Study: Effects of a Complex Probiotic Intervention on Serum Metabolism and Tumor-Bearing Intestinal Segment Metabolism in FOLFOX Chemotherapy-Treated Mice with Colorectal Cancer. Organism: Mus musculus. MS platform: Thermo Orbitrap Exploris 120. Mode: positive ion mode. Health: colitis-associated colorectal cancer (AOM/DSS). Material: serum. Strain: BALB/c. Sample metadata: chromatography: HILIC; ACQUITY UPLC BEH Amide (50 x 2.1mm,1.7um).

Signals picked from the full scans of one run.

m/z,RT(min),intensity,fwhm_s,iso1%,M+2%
826.561,0.70,5.0e5,19,-,-
864.571,0.70,4.3e5,3,77,-
844.529,0.70,3.6e5,8,-,-
570.458,0.70,3.2e5,43,-,-
793.554,0.70,3.2e5,7,-,-
870.652,0.70,3.1e5,5,-,-
159.008,0.70,2.0e5,5,-,-
200.034,0.70,2.0e5,3,-,-
852.608,0.70,1.9e5,3,-,-
356.189,0.70,1.9e5,7,-,-
279.093,0.70,1.7e5,42,-,-
842.625,0.71,9.2e5,6,46,-
99.055,0.71,7.2e5,8,-,-
795.571,0.71,6.2e5,9,-,-
113.071,0.71,5.7e5,5,-,-
167.082,0.71,5.2e5,25,-,-
252.126,0.71,5.1e5,5,-,-
799.565,0.71,3.5e5,4,-,-
118.086,0.71,3.0e5,31,-,-
797.625,0.71,2.4e5,7,-,-
904.587,0.71,1.9e5,33,-,-
802.592,0.72,2.5e6,7,52,-
86.060,0.72,2.4e6,36,-,-
286.101,0.72,1.0e6,11,18,-
500.305,0.72,7.4e5,10,30,-
172.087,0.72,6.3e5,32,-,-
178.071,0.72,5.4e5,32,-,-
712.454,0.72,4.5e5,7,-,-
81.045,0.72,4.3e5,27,-,-
818.592,0.72,4.1e5,5,48,-
318.300,0.72,3.6e5,8,-,-
429.373,0.72,3.4e5,22,-,-
714.468,0.72,3.1e5,7,-,-
188.082,0.72,2.9e5,32,-,-
493.293,0.72,2.8e5,17,-,-
205.118,0.72,2.4e5,3,-,-
135.044,0.72,2.4e5,27,-,-
191.023,0.72,1.8e5,4,-,-
98.071,0.72,1.8e5,39,-,-
822.642,0.72,1.6e5,6,-,-
814.557,0.72,1.5e5,4,-,-
175.087,0.73,1.4e6,26,-,-
902.577,0.73,5.6e5,33,-,-
272.186,0.73,5.6e5,11,-,-
252.159,0.73,4.7e5,7,-,-
177.066,0.73,3.9e5,30,-,-
199.108,0.73,2.2e5,4,-,-
137.071,0.73,2.1e5,24,-,-
88.051,0.73,2.0e5,26,-,-
464.283,0.73,1.9e5,11,-,-
338.342,0.73,1.8e5,23,-,-
167.074,0.73,1.7e5,4,-,-
234.149,0.73,1.7e5,4,-,-
111.092,0.73,1.7e5,43,-,-
256.191,0.73,1.5e5,3,-,-
785.504,0.73,1.5e5,13,-,-
208.133,0.73,1.5e5,4,-,-
816.571,0.73,1.5e5,4,-,-
304.108,0.73,1.4e5,29,-,-
521.336,0.73,1.1e5,5,-,-
226.180,0.74,1.7e6,4,15,-
244.191,0.74,1.7e6,4,16,-
804.608,0.74,1.1e6,9,45,-
158.060,0.74,7.7e5,30,-,-
770.483,0.74,7.5e5,14,49,24
130.086,0.74,5.6e5,11,-,-
266.173,0.74,4.8e5,4,-,-
180.175,0.74,4.2e5,4,-,-
198.185,0.74,3.3e5,4,-,-
211.082,0.74,2.2e5,3,-,-
181.108,0.74,2.1e5,5,-,-
885.548,0.74,1.7e5,9,-,-
433.284,0.74,1.6e5,3,-,-
161.044,0.74,1.6e5,10,-,-
100.112,0.74,1.4e5,27,-,-
503.410,0.74,1.4e5,5,-,-
236.164,0.74,1.3e5,9,-,-
218.092,0.75,2.8e6,27,-,-
171.092,0.75,1.7e6,20,16,-
108.056,0.75,1.5e6,29,-,-
167.093,0.75,1.3e6,5,-,-
246.134,0.75,8.9e5,8,-,-
154.053,0.75,6.1e5,4,-,-
99.092,0.75,5.4e5,28,-,-
140.082,0.75,4.8e5,5,-,-
149.071,0.75,4.6e5,26,-,-
122.071,0.75,3.3e5,28,-,-
110.071,0.75,3.3e5,31,-,-
97.040,0.75,3.2e5,33,-,-
275.049,0.75,2.4e5,9,-,-
148.060,0.75,2.2e5,29,-,-
228.123,0.75,2.1e5,5,-,-
465.286,0.75,1.9e5,12,-,-
658.510,0.75,1.8e5,41,-,-
883.517,0.75,1.7e5,11,-,-
827.565,0.75,1.5e5,17,-,-
245.074,0.75,1.5e5,6,-,-
137.107,0.75,1.3e5,25,-,-
171.149,0.76,7.4e5,48,-,-
125.071,0.76,6.9e5,37,-,-
